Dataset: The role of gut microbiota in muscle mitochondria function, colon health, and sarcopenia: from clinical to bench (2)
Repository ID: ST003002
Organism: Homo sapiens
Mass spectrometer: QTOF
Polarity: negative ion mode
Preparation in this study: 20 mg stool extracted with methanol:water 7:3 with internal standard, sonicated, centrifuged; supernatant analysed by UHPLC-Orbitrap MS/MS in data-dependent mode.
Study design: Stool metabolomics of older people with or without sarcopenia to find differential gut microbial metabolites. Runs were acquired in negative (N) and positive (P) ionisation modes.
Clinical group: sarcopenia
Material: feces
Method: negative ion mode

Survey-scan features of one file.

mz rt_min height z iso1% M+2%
364.939 6.69 2.6e2 - - -
326.014 6.70 3.6e2 - - -
243.160 6.71 5.1e2 - - -
192.958 6.72 1.0e3 - - -
223.840 6.72 6.0e2 - - -
110.984 6.72 3.5e2 - - -
257.175 6.72 3.3e2 - - -
119.037 6.72 3.2e2 - - -
623.342 6.72 2.8e2 - - -
224.826 6.72 2.4e2 - - -
256.821 6.74 3.6e2 - - -
417.321 6.75 9.7e2 - - -
203.832 6.75 5.2e2 - - -
270.974 6.75 3.7e2 - - -
281.248 6.75 3.6e2 - - -
258.819 6.77 3.7e2 - - -
218.006 6.77 3.5e2 - - -
253.827 6.77 3.1e2 - - -
515.268 6.77 2.8e2 - - -
143.991 6.78 3.3e2 - - -
200.905 6.78 3.2e2 - - -
498.288 6.79 7.0e2 - - -
520.909 6.79 3.1e2 - - -
259.816 6.80 1.4e3 - - -
182.930 6.80 4.3e2 - - -
206.975 6.80 3.8e2 - - -
194.956 6.82 3.8e2 - - -
229.181 6.83 2.6e2 - - -
195.933 6.84 8.5e2 - - -
201.834 6.84 7.5e2 - - -
191.857 6.84 2.6e2 - - -
197.962 6.85 2.8e2 - - -
217.850 6.85 2.8e2 - - -
391.284 6.86 7.2e2 - - -
293.175 6.86 4.4e2 - - -
260.946 6.86 3.5e2 - - -
393.276 6.88 5.0e2 - - -
407.279 6.89 6.7e2 - - -
357.173 6.89 3.9e2 - - -
158.939 6.89 3.5e2 - - -
